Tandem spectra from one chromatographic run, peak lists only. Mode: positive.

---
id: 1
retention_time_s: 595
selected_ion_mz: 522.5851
mass_to_charge: [184.886, 229.970, 243.145, 270.324, 306.820, 317.914, 351.195, 388.855, 421.404, 475.974, 479.315, 488.344, 496.297, 520.579]
rel_int: [28, 32, 27, 40, 29, 30, 34, 26, 29, 31, 27, 28, 37, 100]

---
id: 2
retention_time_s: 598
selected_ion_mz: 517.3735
mass_to_charge: [172.133, 184.896, 226.951, 242.924, 271.167, 311.884, 316.835, 325.190, 377.333, 472.780, 473.088, 475.315, 507.436, 514.311]
rel_int: [54, 60, 100, 95, 52, 53, 52, 70, 56, 73, 62, 78, 54, 60]

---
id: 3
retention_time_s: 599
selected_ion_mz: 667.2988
mass_to_charge: [311.292, 422.247, 448.262, 452.214, 503.246, 521.284, 549.280, 550.282, 566.287, 575.258, 576.262, 594.281, 649.301, 650.302]
rel_int: [42, 39, 40, 39, 45, 48, 61, 49, 100, 68, 65, 43, 79, 51]

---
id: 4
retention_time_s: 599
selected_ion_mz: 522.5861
mass_to_charge: [174.949, 175.051, 184.890, 185.888, 226.960, 232.141, 270.319, 271.128, 320.870, 388.850, 399.124, 419.201, 441.957, 488.845]
rel_int: [65, 56, 82, 57, 65, 61, 61, 56, 100, 54, 56, 62, 62, 67]

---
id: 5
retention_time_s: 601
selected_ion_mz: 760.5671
mass_to_charge: [158.964, 184.072, 211.083, 251.101, 253.891, 284.820, 362.928, 377.137, 447.916, 478.146, 549.326, 624.848, 638.850, 758.558]
rel_int: [8, 100, 9, 8, 10, 8, 15, 9, 10, 8, 8, 8, 8, 9]

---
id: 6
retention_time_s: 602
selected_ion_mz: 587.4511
mass_to_charge: [138.056, 158.965, 171.062, 223.065, 288.930, 329.178, 432.412, 519.313, 522.266, 522.352, 542.838, 574.669, 584.882, 585.459]
rel_int: [100, 80, 75, 83, 95, 100, 88, 90, 75, 88, 76, 95, 76, 98]

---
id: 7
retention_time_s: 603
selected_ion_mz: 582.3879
mass_to_charge: [106.957, 158.965, 173.153, 186.152, 215.180, 226.955, 384.123, 420.088, 437.043, 448.793, 501.167, 517.384, 579.466, 579.982]
rel_int: [47, 100, 49, 56, 53, 48, 53, 61, 47, 59, 48, 88, 52, 47]

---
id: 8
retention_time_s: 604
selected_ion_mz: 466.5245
mass_to_charge: [121.101, 183.117, 226.946, 234.788, 242.283, 265.962, 312.349, 367.348, 377.187, 397.215, 400.240, 433.231, 441.908, 464.423]
rel_int: [67, 70, 67, 100, 87, 70, 83, 96, 98, 93, 72, 72, 76, 78]

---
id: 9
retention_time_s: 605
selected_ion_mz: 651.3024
mass_to_charge: [407.218, 422.254, 487.248, 503.237, 549.284, 550.285, 559.269, 560.269, 561.277, 577.279, 587.262, 588.260, 633.306, 634.318]
rel_int: [19, 21, 14, 15, 33, 21, 100, 59, 21, 16, 33, 24, 52, 20]

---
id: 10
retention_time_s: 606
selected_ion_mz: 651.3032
mass_to_charge: [422.255, 473.233, 486.207, 503.249, 517.220, 549.287, 559.273, 560.275, 561.278, 587.269, 588.266, 633.309, 634.310, 649.500]
rel_int: [9, 15, 8, 15, 8, 12, 100, 39, 23, 47, 13, 37, 29, 13]

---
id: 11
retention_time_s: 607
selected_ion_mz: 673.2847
mass_to_charge: [252.884, 277.171, 318.867, 346.247, 457.195, 500.197, 526.190, 538.236, 554.223, 599.264, 600.262, 627.257, 642.933, 670.641]
rel_int: [24, 22, 21, 24, 24, 28, 21, 42, 30, 100, 51, 63, 28, 23]

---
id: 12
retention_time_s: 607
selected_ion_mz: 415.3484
mass_to_charge: [133.062, 136.120, 175.112, 185.086, 187.111, 188.148, 197.132, 215.143, 355.325, 381.355, 397.373, 413.263, 413.299, 413.350]
rel_int: [61, 53, 55, 54, 60, 54, 60, 77, 77, 80, 100, 72, 99, 55]

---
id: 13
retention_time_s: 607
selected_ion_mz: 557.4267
mass_to_charge: [110.104, 151.111, 158.962, 213.017, 284.922, 289.896, 289.943, 352.897, 371.239, 479.328, 489.328, 521.339, 554.870, 555.380]
rel_int: [56, 56, 77, 68, 56, 63, 76, 76, 70, 58, 100, 83, 59, 100]

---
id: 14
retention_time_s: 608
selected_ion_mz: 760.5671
mass_to_charge: [69.015, 184.073, 185.075, 216.934, 226.954, 295.943, 365.235, 393.319, 395.362, 406.189, 494.574, 563.422, 624.839, 716.972]
rel_int: [7, 100, 10, 7, 13, 7, 7, 7, 7, 7, 7, 7, 7, 7]

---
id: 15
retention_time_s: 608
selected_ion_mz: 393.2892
mass_to_charge: [97.110, 135.114, 147.116, 152.994, 158.970, 159.123, 161.141, 188.157, 216.122, 241.191, 301.105, 322.249, 329.114, 391.340]
rel_int: [66, 75, 63, 69, 79, 68, 90, 74, 74, 63, 79, 71, 66, 100]

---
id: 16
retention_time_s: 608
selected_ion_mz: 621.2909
mass_to_charge: [433.258, 460.222, 461.234, 489.192, 519.236, 533.258, 561.286, 562.292, 563.297, 576.294, 589.267, 593.285, 594.289, 619.283]
rel_int: [15, 16, 8, 9, 14, 27, 100, 27, 14, 9, 12, 11, 18, 13]

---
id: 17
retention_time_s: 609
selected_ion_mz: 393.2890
mass_to_charge: [119.064, 121.099, 147.110, 149.023, 150.031, 151.153, 158.964, 167.032, 168.039, 171.114, 187.139, 196.776, 355.020, 386.103]
rel_int: [20, 22, 18, 100, 17, 19, 31, 20, 17, 20, 17, 18, 21, 24]

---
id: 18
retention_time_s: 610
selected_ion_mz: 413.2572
mass_to_charge: [86.886, 133.984, 137.134, 151.077, 157.098, 189.009, 201.159, 211.957, 219.208, 274.766, 279.108, 339.322, 410.464, 411.351]
rel_int: [24, 27, 26, 31, 49, 26, 23, 26, 25, 29, 26, 29, 100, 24]

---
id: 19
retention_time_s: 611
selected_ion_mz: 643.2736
mass_to_charge: [226.952, 230.923, 315.282, 320.142, 332.195, 334.302, 335.307, 439.897, 442.870, 444.862, 458.713, 556.800, 607.428, 641.436]
rel_int: [100, 52, 58, 49, 60, 49, 47, 47, 46, 60, 46, 46, 58, 84]

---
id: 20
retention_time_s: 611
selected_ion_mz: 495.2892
mass_to_charge: [114.089, 147.122, 158.966, 179.104, 226.950, 288.943, 337.812, 362.925, 453.332, 455.071, 486.094, 493.312, 493.508, 493.554]
rel_int: [42, 39, 54, 57, 100, 39, 40, 62, 40, 40, 47, 39, 38, 64]

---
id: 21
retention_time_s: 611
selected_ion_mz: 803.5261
mass_to_charge: [226.952, 243.936, 301.145, 362.919, 391.766, 409.357, 410.487, 413.266, 414.270, 416.285, 431.116, 498.911, 637.284, 664.999]
rel_int: [12, 8, 8, 9, 10, 8, 14, 100, 33, 9, 8, 10, 9, 8]

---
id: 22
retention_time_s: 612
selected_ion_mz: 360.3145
mass_to_charge: [158.966, 163.114, 179.800, 189.079, 193.088, 226.949, 277.083, 296.845, 358.368, 358.395]
rel_int: [53, 61, 48, 61, 49, 100, 64, 52, 61, 51]

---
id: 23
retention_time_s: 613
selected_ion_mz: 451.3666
mass_to_charge: [170.156, 184.896, 197.063, 213.091, 226.945, 381.302, 382.305, 391.317, 413.265, 413.340, 414.269, 414.345, 451.371]
rel_int: [9, 10, 7, 8, 7, 8, 8, 10, 18, 6, 13, 7, 100]

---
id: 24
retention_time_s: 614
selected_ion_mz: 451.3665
mass_to_charge: [122.058, 137.061, 164.919, 226.960, 259.035, 321.322, 327.002, 331.909, 338.346, 365.161, 413.267, 413.342, 434.499, 449.294]
rel_int: [44, 42, 40, 53, 49, 76, 40, 47, 86, 57, 100, 46, 42, 49]

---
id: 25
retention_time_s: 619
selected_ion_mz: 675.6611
mass_to_charge: [100.097, 142.166, 184.217, 227.010, 240.298, 248.203, 282.343, 321.393, 335.392, 599.416, 600.526, 644.091, 645.946, 673.466]
rel_int: [31, 34, 47, 40, 33, 30, 30, 44, 33, 45, 40, 31, 41, 100]

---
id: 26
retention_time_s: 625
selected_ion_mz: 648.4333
mass_to_charge: [180.891, 207.103, 226.957, 282.320, 309.909, 312.260, 320.234, 335.178, 362.925, 388.853, 473.253, 520.438, 559.264, 611.431]
rel_int: [55, 100, 84, 50, 55, 47, 53, 87, 67, 47, 48, 58, 82, 64]

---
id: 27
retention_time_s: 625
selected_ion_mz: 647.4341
mass_to_charge: [176.064, 226.951, 319.226, 324.329, 335.180, 372.184, 442.877, 524.822, 531.230, 587.253, 644.289, 644.512, 645.299, 645.490]
rel_int: [32, 100, 37, 36, 61, 33, 33, 34, 32, 37, 34, 41, 46, 92]

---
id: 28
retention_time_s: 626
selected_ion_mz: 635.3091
mass_to_charge: [158.963, 226.951, 362.927, 430.914, 460.224, 461.232, 498.901, 533.253, 561.284, 562.289, 563.299, 564.300, 589.275, 607.285]
rel_int: [9, 29, 34, 23, 15, 18, 11, 14, 100, 49, 39, 23, 14, 11]

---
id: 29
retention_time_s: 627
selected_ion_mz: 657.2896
mass_to_charge: [184.892, 211.094, 226.951, 246.123, 259.124, 320.861, 360.319, 456.831, 469.191, 539.248, 550.290, 585.288, 654.467, 655.465]
rel_int: [67, 43, 40, 40, 52, 67, 57, 41, 100, 84, 38, 55, 37, 67]

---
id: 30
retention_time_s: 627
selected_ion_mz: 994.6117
mass_to_charge: [158.962, 184.882, 226.952, 357.299, 362.900, 518.830, 556.856, 657.301, 658.300, 659.312, 692.340, 781.285, 841.752, 925.861]
rel_int: [8, 8, 27, 7, 7, 8, 8, 100, 25, 18, 9, 7, 7, 8]

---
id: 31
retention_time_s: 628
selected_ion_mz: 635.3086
mass_to_charge: [158.965, 226.952, 362.928, 430.918, 461.225, 487.252, 498.907, 533.254, 561.288, 562.287, 563.300, 589.280, 607.297, 633.504]
rel_int: [23, 43, 56, 34, 20, 14, 24, 20, 100, 44, 36, 17, 17, 26]

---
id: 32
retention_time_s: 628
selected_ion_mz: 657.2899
mass_to_charge: [184.886, 226.955, 235.130, 252.882, 336.930, 456.841, 483.214, 525.250, 539.240, 553.380, 555.231, 585.292, 586.290, 653.438]
rel_int: [59, 100, 62, 66, 59, 74, 64, 69, 81, 61, 60, 97, 93, 94]

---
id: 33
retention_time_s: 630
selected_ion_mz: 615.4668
mass_to_charge: [158.965, 226.950, 228.957, 277.145, 277.174, 279.099, 280.131, 362.932, 369.817, 421.869, 611.936, 612.307, 612.426, 613.884]
rel_int: [100, 75, 55, 47, 81, 47, 52, 48, 55, 49, 97, 67, 46, 51]

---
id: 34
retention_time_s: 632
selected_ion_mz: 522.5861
mass_to_charge: [145.985, 184.888, 185.885, 226.953, 250.880, 270.313, 298.869, 384.770, 422.997, 444.653, 455.977, 467.340, 490.313, 520.581]
rel_int: [55, 100, 75, 54, 46, 79, 50, 56, 53, 48, 49, 50, 48, 75]

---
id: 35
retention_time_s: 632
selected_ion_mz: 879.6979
mass_to_charge: [200.957, 226.953, 227.956, 243.927, 330.989, 362.945, 451.355, 452.358, 453.358, 466.539, 469.363, 471.375, 744.238, 877.509]
rel_int: [6, 12, 8, 5, 5, 7, 100, 37, 6, 7, 15, 7, 6, 7]

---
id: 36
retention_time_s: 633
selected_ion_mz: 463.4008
mass_to_charge: [156.985, 207.099, 208.940, 225.046, 226.954, 239.899, 242.278, 297.797, 343.301, 349.662, 377.283, 417.334, 429.882, 461.333]
rel_int: [40, 36, 42, 37, 100, 38, 73, 38, 41, 37, 42, 38, 47, 45]

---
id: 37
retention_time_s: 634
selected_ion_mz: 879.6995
mass_to_charge: [158.962, 276.176, 362.930, 402.828, 429.172, 451.353, 452.357, 463.403, 469.364, 470.362, 474.922, 544.531, 564.374, 879.711]
rel_int: [7, 8, 11, 8, 7, 100, 25, 12, 37, 9, 7, 7, 7, 18]

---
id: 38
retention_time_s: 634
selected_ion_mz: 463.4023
mass_to_charge: [158.961, 222.770, 226.948, 242.281, 328.087, 367.042, 413.662, 425.327, 445.450, 451.812, 460.284, 460.788, 461.360, 461.767]
rel_int: [65, 81, 100, 81, 67, 81, 83, 91, 83, 62, 67, 67, 100, 62]

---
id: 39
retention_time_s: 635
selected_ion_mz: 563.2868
mass_to_charge: [135.051, 158.964, 226.953, 362.928, 435.249, 447.219, 461.233, 507.279, 534.257, 535.266, 535.302, 536.269, 536.302, 561.386]
rel_int: [40, 40, 100, 62, 53, 38, 35, 46, 50, 47, 59, 40, 50, 41]

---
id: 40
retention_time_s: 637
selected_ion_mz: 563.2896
mass_to_charge: [158.964, 226.951, 362.924, 434.242, 435.252, 436.258, 447.215, 448.217, 462.233, 507.275, 517.258, 535.270, 535.305, 536.272]
rel_int: [37, 46, 63, 27, 62, 21, 81, 41, 27, 33, 30, 100, 74, 34]

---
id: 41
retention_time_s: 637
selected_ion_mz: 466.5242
mass_to_charge: [135.053, 214.266, 226.947, 235.895, 240.275, 242.288, 260.944, 286.987, 400.804, 401.824, 425.344, 463.406, 464.322, 464.418]
rel_int: [53, 53, 50, 52, 44, 42, 47, 42, 44, 42, 42, 100, 52, 49]

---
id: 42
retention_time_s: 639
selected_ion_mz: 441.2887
mass_to_charge: [195.033, 215.254, 226.951, 260.893, 315.147, 361.334, 362.345, 371.152, 406.215, 415.693, 438.499, 439.342, 439.490, 441.294]
rel_int: [10, 11, 11, 8, 15, 8, 8, 11, 11, 8, 38, 10, 41, 100]

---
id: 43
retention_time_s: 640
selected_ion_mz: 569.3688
mass_to_charge: [158.961, 178.988, 226.948, 227.961, 278.208, 294.935, 362.924, 363.920, 430.912, 438.262, 525.931, 526.881, 567.370, 569.375]
rel_int: [7, 7, 35, 6, 6, 15, 12, 10, 9, 5, 6, 6, 7, 100]

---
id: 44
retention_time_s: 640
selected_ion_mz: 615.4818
mass_to_charge: [93.067, 158.962, 277.136, 297.203, 410.776, 446.724, 503.454, 524.805, 569.396, 571.373, 572.392, 595.032, 611.919, 615.487]
rel_int: [4, 4, 4, 5, 5, 4, 4, 4, 5, 5, 6, 5, 4, 100]

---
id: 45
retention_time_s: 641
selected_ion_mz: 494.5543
mass_to_charge: [159.004, 188.952, 227.007, 294.715, 363.015, 364.126, 415.134, 451.458, 453.885, 454.905, 470.170, 471.918, 491.437, 492.664]
rel_int: [18, 11, 100, 11, 22, 13, 11, 17, 16, 12, 12, 15, 14, 23]

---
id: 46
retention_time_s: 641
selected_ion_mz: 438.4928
mass_to_charge: [153.848, 156.985, 193.054, 201.068, 233.277, 300.891, 322.942, 353.066, 371.253, 405.488, 406.331]
rel_int: [61, 69, 59, 64, 61, 64, 66, 76, 93, 69, 100]

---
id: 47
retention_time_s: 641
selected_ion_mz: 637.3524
mass_to_charge: [159.005, 227.006, 363.009, 431.020, 457.416, 534.534, 562.429, 569.515, 570.518, 634.740, 635.470, 635.566, 635.619, 635.839]
rel_int: [12, 51, 30, 18, 12, 11, 12, 100, 36, 10, 28, 14, 13, 11]

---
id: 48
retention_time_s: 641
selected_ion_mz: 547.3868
mass_to_charge: [108.072, 184.940, 193.059, 194.058, 227.005, 299.126, 305.209, 307.218, 323.221, 415.361, 505.089, 524.816, 544.529, 545.486]
rel_int: [6, 7, 62, 11, 8, 6, 100, 8, 20, 8, 7, 6, 7, 10]

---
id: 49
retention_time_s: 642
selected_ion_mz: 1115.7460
mass_to_charge: [158.997, 227.003, 244.009, 431.016, 440.014, 457.358, 458.359, 563.430, 565.447, 569.516, 570.518, 571.522, 637.532, 660.433]
rel_int: [6, 8, 5, 8, 5, 11, 7, 5, 6, 100, 34, 9, 5, 5]

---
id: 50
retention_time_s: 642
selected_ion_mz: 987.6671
mass_to_charge: [159.007, 204.162, 227.007, 312.000, 315.226, 394.279, 431.026, 441.401, 442.405, 569.518, 570.518, 571.510, 607.387, 635.011]
rel_int: [6, 6, 12, 6, 6, 6, 6, 100, 22, 38, 13, 7, 8, 7]

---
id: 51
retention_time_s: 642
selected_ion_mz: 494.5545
mass_to_charge: [91.000, 159.000, 227.009, 262.925, 264.143, 318.865, 360.404, 363.020, 429.326, 447.877, 451.471, 453.463, 492.431, 492.668]
rel_int: [16, 16, 100, 15, 16, 28, 15, 35, 17, 18, 19, 21, 16, 31]

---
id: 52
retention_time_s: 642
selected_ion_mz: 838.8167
mass_to_charge: [159.002, 227.006, 295.013, 297.299, 363.029, 431.011, 454.507, 499.027, 567.026, 570.515, 633.566, 703.035, 705.036, 710.913]
rel_int: [29, 100, 28, 10, 11, 22, 10, 13, 35, 13, 12, 31, 10, 14]

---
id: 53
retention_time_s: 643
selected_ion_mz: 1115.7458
mass_to_charge: [227.004, 355.421, 363.016, 431.016, 457.364, 507.250, 564.437, 567.015, 569.519, 570.524, 570.927, 571.527, 882.500, 1091.496]
rel_int: [6, 7, 12, 13, 8, 6, 9, 10, 100, 49, 5, 11, 5, 5]

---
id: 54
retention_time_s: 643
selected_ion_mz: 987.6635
mass_to_charge: [169.215, 227.008, 227.049, 276.932, 366.209, 433.013, 441.403, 442.406, 443.413, 457.372, 569.517, 570.526, 788.040, 985.802]
rel_int: [10, 13, 8, 8, 9, 8, 100, 30, 10, 11, 38, 21, 10, 8]

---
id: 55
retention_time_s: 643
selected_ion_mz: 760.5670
mass_to_charge: [147.016, 170.897, 184.119, 201.010, 218.978, 227.010, 351.242, 382.391, 441.396, 461.519, 488.904, 625.823, 697.022, 758.256]
rel_int: [9, 12, 100, 8, 10, 22, 9, 9, 8, 8, 12, 10, 11, 9]

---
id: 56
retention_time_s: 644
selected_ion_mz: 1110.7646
mass_to_charge: [114.093, 211.025, 226.951, 362.926, 430.915, 457.249, 563.302, 564.300, 565.311, 569.378, 570.383, 794.737, 906.823, 974.814]
rel_int: [10, 7, 25, 8, 12, 15, 43, 30, 7, 100, 22, 8, 12, 13]

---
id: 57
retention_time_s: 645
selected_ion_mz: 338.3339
mass_to_charge: [97.064, 121.102, 131.941, 135.116, 149.128, 167.173, 240.240, 268.262, 282.286, 291.204, 303.299, 304.307, 321.313, 322.321]
rel_int: [21, 33, 21, 37, 21, 23, 22, 32, 34, 25, 32, 27, 100, 44]

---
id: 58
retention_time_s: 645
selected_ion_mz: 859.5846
mass_to_charge: [73.085, 226.950, 252.879, 388.848, 420.813, 438.505, 439.500, 440.497, 441.296, 442.304, 443.301, 457.150, 472.908, 593.790]
rel_int: [6, 9, 6, 5, 5, 15, 12, 6, 100, 22, 5, 5, 5, 5]

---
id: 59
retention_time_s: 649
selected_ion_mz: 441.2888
mass_to_charge: [172.134, 186.224, 214.260, 226.955, 238.909, 279.060, 315.151, 358.854, 371.109, 391.285, 438.207, 438.506, 439.353, 439.508]
rel_int: [5, 5, 5, 9, 7, 5, 10, 5, 5, 5, 5, 100, 5, 47]

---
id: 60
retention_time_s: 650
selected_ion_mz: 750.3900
mass_to_charge: [226.952, 333.174, 544.060, 611.462, 693.348, 694.356, 709.382, 710.389, 711.384, 712.385, 713.383, 746.844, 747.889, 750.392]
rel_int: [4, 4, 4, 4, 6, 4, 100, 51, 49, 15, 6, 4, 5, 4]

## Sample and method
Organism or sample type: Cyanobacteria
MS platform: maXis
Preparation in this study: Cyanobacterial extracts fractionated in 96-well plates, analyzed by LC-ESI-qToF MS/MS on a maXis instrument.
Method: LC-ESI-qToF MS/MS, maXis
Study: Cyanobacteria
MassIVE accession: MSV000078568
